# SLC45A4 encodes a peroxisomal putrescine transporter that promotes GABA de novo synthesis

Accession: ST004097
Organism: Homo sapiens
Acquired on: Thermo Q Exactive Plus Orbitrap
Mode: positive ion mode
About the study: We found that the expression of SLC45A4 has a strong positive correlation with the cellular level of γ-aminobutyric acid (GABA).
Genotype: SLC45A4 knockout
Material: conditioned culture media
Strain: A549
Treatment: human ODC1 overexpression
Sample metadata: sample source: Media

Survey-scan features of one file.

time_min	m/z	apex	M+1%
10.77	222.149	4.1e4	-
10.77	318.264	4.1e4	-
10.77	481.317	5.2e4	-
10.77	310.222	4.0e4	-
10.77	185.111	3.9e4	-
10.78	361.271	7.6e4	-
10.78	343.039	6.1e4	-
10.78	335.181	5.4e4	-
10.78	183.143	1.6e5	-
10.78	164.113	1.3e5	-
10.78	134.118	3.9e4	-
10.79	584.356	5.3e4	-
10.79	202.118	5.2e4	-
10.79	282.118	4.6e4	-
10.79	293.116	4.3e4	-
10.79	131.111	1.0e5	-
10.79	386.239	4.6e4	-
10.79	362.125	4.4e4	-
10.79	268.176	3.9e4	-
10.79	278.211	3.8e4	-
10.80	225.103	2.2e5	-
10.80	197.101	8.6e4	-
10.80	129.114	5.7e4	-
10.81	401.207	1.1e5	-
10.81	181.061	1.0e5	-
10.81	112.087	7.4e4	-
10.81	383.253	5.2e4	-
10.81	564.360	3.9e4	-
10.81	181.063	8.3e4	-
10.82	259.116	6.4e4	-
10.82	219.095	5.4e4	-
10.82	176.117	4.9e4	-
10.82	302.196	4.0e4	-
10.83	134.111	2.3e5	-
10.83	146.092	7.2e4	-
10.83	89.090	6.6e4	-
10.83	323.080	4.9e4	-
10.83	185.165	3.8e4	-
10.84	182.145	5.8e4	-
10.85	176.122	2.0e5	-
10.85	152.203	5.4e4	-
10.85	380.255	4.3e4	-
10.85	240.131	4.1e4	-
10.85	328.212	3.8e4	-
10.85	177.108	5.5e4	-
10.85	680.442	4.8e4	-
10.85	148.110	4.6e4	-
10.85	160.062	4.5e4	-
10.85	309.217	4.0e4	-
10.85	196.155	3.8e4	-
10.86	301.098	8.6e4	-
10.86	136.111	8.0e4	-
10.86	164.092	4.1e4	-
10.86	372.259	4.1e4	-
10.86	120.095	4.0e4	-
10.87	153.103	4.6e4	-
10.87	150.125	1.9e5	-
10.87	98.061	3.9e4	-
10.89	153.125	1.7e5	-
10.89	133.099	1.5e5	-
10.89	180.108	1.1e5	-
10.89	151.087	4.0e4	-
10.90	220.925	4.1e4	-
10.90	564.359	4.0e4	-
10.90	278.211	4.0e4	-
10.90	257.933	4.0e4	-
10.91	179.124	2.1e5	-
10.91	235.154	3.8e4	-
10.91	133.112	4.8e4	-
10.95	420.279	7.1e4	-
10.95	392.287	4.3e4	-
10.95	227.128	4.1e4	-
10.95	200.004	3.9e4	-
10.96	157.083	4.4e4	-
10.97	206.129	4.5e4	-
10.98	174.149	4.6e4	-
10.98	153.103	4.3e4	-
10.99	82.053	3.8e4	-
11.00	220.925	4.9e4	-
11.00	252.189	4.2e4	-
11.00	318.264	4.0e4	-
11.00	404.249	4.0e4	-
11.01	175.001	4.2e4	-
11.01	650.396	5.1e4	-
11.01	143.082	3.9e4	-
11.02	151.087	4.2e4	-
11.02	148.110	3.8e4	-
11.02	130.123	3.8e4	-
11.03	117.066	4.0e4	-
11.03	198.185	4.4e4	-
11.05	120.104	4.1e4	-
11.08	158.097	3.8e4	-
11.11	160.097	4.1e4	-
11.12	385.210	3.9e4	-
11.12	248.170	3.8e4	-
11.13	206.129	4.3e4	-
11.15	120.104	6.1e4	-
11.16	230.139	4.0e4	-
11.17	584.356	4.3e4	-
11.17	207.123	4.0e4	-
11.17	650.396	3.8e4	-
11.17	247.227	4.2e4	-
11.17	131.057	3.8e4	-
11.19	392.288	4.1e4	-
11.19	302.196	4.0e4	-
11.20	138.129	1.8e5	-
11.20	140.138	9.6e4	-
11.20	256.264	4.2e4	-
11.20	140.141	7.3e4	-
11.20	120.104	6.5e4	-
11.20	244.264	3.9e4	-
11.20	222.170	3.8e4	-
11.21	98.061	3.9e4	-
11.22	121.102	8.4e4	-
11.25	121.125	2.0e5	-
11.25	481.317	4.4e4	-
11.26	278.211	4.2e4	-
11.27	123.112	4.2e4	-
11.30	91.114	4.0e4	-
11.32	198.185	3.9e4	-
11.34	76.103	6.6e4	-
11.36	385.210	3.8e4	-
11.37	245.099	3.9e4	-
11.42	503.330	4.2e4	-
11.42	197.128	3.9e4	-
11.43	157.170	5.2e4	-
11.43	650.396	4.2e4	-
11.50	169.095	6.4e4	-
11.51	584.357	4.2e4	-
11.51	392.288	3.9e4	-
11.52	128.071	9.6e4	-
11.52	385.090	7.4e4	-
11.55	98.061	4.0e4	-
11.55	191.077	7.2e4	-
11.55	112.076	4.0e4	-
11.59	120.103	4.3e4	-
11.59	318.264	3.9e4	-
11.61	271.079	4.1e4	-
11.61	160.062	4.4e4	-
11.61	310.222	4.0e4	-
11.63	354.264	4.1e4	-
11.64	99.092	8.6e4	-
11.64	584.357	3.8e4	-
11.65	328.212	4.5e4	-
11.65	564.360	4.1e4	-
11.66	188.092	3.9e4	-
11.80	197.968	6.2e4	-
11.82	252.189	4.7e4	-
11.82	650.396	3.9e4	-
11.83	278.212	4.0e4	-
11.89	385.209	3.9e4	-
11.90	150.113	4.1e4	-
11.91	402.117	4.1e4	-
11.95	392.288	3.8e4	-
11.95	198.185	3.9e4	-
12.01	163.983	4.2e4	-
12.01	243.064	4.0e4	-
12.02	184.073	8.6e4	-
12.07	153.103	4.1e4	-
12.07	309.217	3.8e4	-
12.09	268.176	4.3e4	-
12.09	157.084	3.9e4	-
12.10	584.356	4.1e4	-
12.16	214.984	4.0e4	-
12.17	174.149	4.2e4	-
12.30	182.978	1.6e5	-
12.30	208.935	4.2e4	-
12.36	338.108	4.5e4	-
12.38	107.967	7.7e4	-
12.42	328.212	4.1e4	-
12.43	158.097	4.0e4	-
12.44	562.343	6.6e4	-
12.45	337.899	5.6e4	-
12.45	650.396	4.7e4	-
12.46	227.128	3.8e4	-
12.47	166.098	4.4e4	-
12.47	268.175	3.9e4	-
12.48	105.043	5.5e4	-
12.51	724.469	4.1e4	-
12.53	540.330	4.8e4	-
12.53	628.383	4.7e4	-
12.54	584.356	5.0e4	-
12.54	248.170	4.0e4	-
12.55	131.057	4.0e4	-
12.55	429.275	3.9e4	-
12.58	564.359	4.7e4	-
12.58	89.048	3.9e4	-
12.58	481.317	5.2e4	-
12.58	157.084	4.4e4	-
12.59	354.264	3.8e4	-
12.64	185.165	3.9e4	-
12.64	473.301	3.8e4	-
12.65	173.129	4.7e4	-
12.65	309.217	3.8e4	-
12.67	177.038	6.0e4	-
12.67	143.082	4.0e4	-
12.67	157.050	3.9e4	-
12.69	220.044	4.5e4	-
12.70	233.100	6.8e4	-
12.70	446.260	3.8e4	-
12.70	540.330	3.8e4	-
12.70	133.983	4.2e4	-
12.71	156.949	7.8e4	-
12.71	120.102	4.9e4	-
12.71	318.264	4.6e4	-
12.71	205.033	4.5e4	-
12.71	503.330	4.1e4	-
12.72	429.275	4.4e4	-
12.73	206.027	4.3e4	-
12.74	153.103	5.0e4	-
12.76	197.090	6.7e4	-
12.76	176.139	1.9e5	-
12.76	194.147	5.1e4	-
12.76	115.123	4.4e4	-
12.76	372.259	4.1e4	-
12.76	202.994	3.8e4	-
12.78	222.055	4.3e4	-
12.79	628.383	4.1e4	-
12.80	241.050	6.4e4	-
12.81	157.170	5.1e4	-
12.82	226.165	4.1e4	-
12.83	134.118	4.5e4	-
12.83	187.058	1.7e5	-
12.83	203.934	5.5e4	-
12.83	414.270	4.0e4	-
12.84	222.005	8.1e4	-
12.84	203.223	5.0e4	-
12.84	503.330	4.4e4	-
12.84	370.244	4.1e4	-
12.85	158.097	3.9e4	-
12.86	200.237	4.0e4	-
12.86	245.099	3.8e4	-
12.87	252.189	3.9e4	-
12.88	184.889	6.9e4	-
12.89	182.139	4.6e4	-
12.89	231.084	7.2e4	-
12.90	200.023	1.1e5	-
12.91	166.098	3.9e4	-
12.95	354.264	4.0e4	-
12.95	317.209	3.9e4	-
12.95	181.170	8.2e4	-
12.95	247.004	5.4e4	-
12.96	183.113	3.8e4	-
12.97	219.110	9.3e4	-
12.97	157.083	4.2e4	-
12.98	166.052	4.4e4	-
12.98	206.028	4.4e4	-
12.99	186.995	6.8e4	-
12.99	429.275	3.9e4	-
12.99	370.244	3.9e4	-
13.00	167.049	6.1e4	-
13.00	184.046	4.5e4	-
13.01	152.203	9.0e4	-
13.01	262.982	5.1e4	-
13.02	224.121	4.1e4	-
13.02	650.396	3.9e4	-
13.03	202.994	5.3e4	-
13.03	131.082	4.3e4	-
13.03	564.359	4.3e4	-
13.04	451.289	3.9e4	-
13.04	175.001	1.1e5	-
13.04	280.954	6.4e4	-
13.04	150.113	4.1e4	-
13.05	157.974	4.3e4	-
13.05	244.166	4.5e4	-
13.05	185.117	3.8e4	-
13.07	176.997	4.3e4	-
13.07	151.087	3.8e4	-
13.07	268.176	4.1e4	-
13.07	155.076	3.8e4	-
13.08	117.066	4.4e4	-
13.08	146.092	4.4e4	-
13.10	259.115	4.5e4	-
13.10	157.050	4.1e4	-
13.10	200.989	5.3e4	-
13.10	103.039	5.0e4	-
13.10	111.017	4.2e4	-
13.10	204.123	3.8e4	-
13.11	76.076	3.9e4	-
13.12	240.108	4.1e4	-
13.13	112.040	4.3e4	-
13.13	178.072	4.0e4	-
13.13	215.053	3.9e4	-
13.14	372.259	4.1e4	-
13.21	89.054	8.5e4	-
13.21	206.102	4.1e4	-
13.22	266.160	4.4e4	-
13.22	182.082	4.0e4	-
13.22	94.066	3.8e4	-
13.23	162.076	1.2e5	-
13.23	564.359	4.3e4	-
13.23	262.888	4.2e4	-
13.25	157.050	4.5e4	-
13.25	370.244	3.8e4	-
13.26	392.265	9.3e4	-
13.26	158.067	4.3e4	-
13.26	257.933	1.0e5	-
13.26	148.061	5.4e4	-
13.26	256.154	4.7e4	-
13.26	194.997	4.3e4	-
13.26	169.086	4.0e4	-
13.27	179.118	4.2e4	-
13.28	150.076	4.2e4	-
13.28	272.258	4.1e4	-
13.29	117.030	4.2e4	-
13.29	84.045	3.9e4	-
13.29	262.165	3.8e4	-
13.30	503.330	4.1e4	-
13.30	241.031	4.0e4	-
13.30	215.053	3.8e4	-
13.31	134.967	1.2e5	-
13.32	178.986	5.2e4	-
13.33	199.046	3.9e4	-
13.33	132.066	4.4e4	-
13.33	158.056	4.3e4	-
13.33	222.149	3.9e4	-
13.34	354.264	4.3e4	-
13.35	274.274	4.6e4	-
13.35	181.134	4.1e4	-
13.35	207.018	4.0e4	-
13.36	268.176	4.3e4	-
13.36	266.160	4.1e4	-
13.38	179.128	4.6e4	-
13.38	153.091	4.0e4	-
13.39	222.062	8.0e4	-
13.39	200.968	4.3e4	-
13.39	213.160	4.3e4	-
13.39	134.118	4.0e4	-
13.39	164.921	3.8e4	-
13.39	153.103	5.3e4	-
13.39	183.113	4.0e4	-
13.40	116.046	1.4e5	-
13.40	106.050	4.0e4	-
13.41	503.330	3.9e4	-
13.41	256.264	4.3e4	-
13.42	138.030	5.7e4	-
13.42	142.939	1.0e5	-
13.42	182.139	4.3e4	-
13.43	183.077	3.9e4	-
13.43	147.065	3.8e4	-
13.44	344.207	4.6e4	-
13.44	392.287	4.2e4	-
13.44	366.139	3.9e4	-
13.44	211.096	3.9e4	-
13.44	328.212	6.0e4	-
13.44	89.048	4.1e4	-
13.45	278.212	5.1e4	-
13.45	175.108	4.8e4	-
13.45	259.115	4.4e4	-
13.45	252.189	4.5e4	-
13.45	262.907	3.8e4	-
13.46	157.170	4.3e4	-
13.46	122.108	3.9e4	-
13.47	128.107	4.4e4	-
13.49	197.968	4.2e4	-
13.49	155.107	4.2e4	-
13.51	250.058	4.1e4	-
13.51	151.087	4.1e4	-
13.55	264.253	5.0e4	-
13.55	112.112	4.6e4	-
13.55	185.117	4.5e4	-
13.55	173.129	3.9e4	-
13.56	224.121	3.9e4	-
13.57	184.118	4.1e4	-
13.57	131.082	3.9e4	-
13.57	111.081	3.8e4	-
13.58	414.270	4.3e4	-
13.58	227.212	4.2e4	-
13.59	208.935	6.1e4	-
13.59	174.149	4.5e4	-
13.59	262.165	4.2e4	-
13.61	209.078	4.1e4	-
13.61	326.196	3.8e4	-
13.65	247.227	5.2e4	-
13.65	113.054	4.1e4	-
13.65	178.072	4.0e4	-
13.66	198.113	4.6e4	-
13.66	143.082	4.6e4	-
13.66	150.076	4.2e4	-
13.66	503.330	3.9e4	-
13.66	309.217	4.3e4	-
13.66	227.175	4.3e4	-
13.67	97.065	4.9e4	-
13.67	142.086	4.6e4	-
13.67	372.259	4.2e4	-
13.68	160.062	4.3e4	-
13.69	195.114	8.7e4	-
13.69	337.899	4.4e4	-
13.70	135.102	3.9e4	-
13.71	606.370	4.5e4	-
13.72	228.123	3.9e4	-
13.72	158.067	3.9e4	-
13.72	564.360	4.2e4	-
13.72	370.244	4.1e4	-
13.72	184.118	4.0e4	-
13.72	179.128	3.9e4	-
13.73	198.185	4.4e4	-
13.73	154.123	4.3e4	-
13.74	207.086	3.8e4	-
13.76	222.005	3.9e4	-
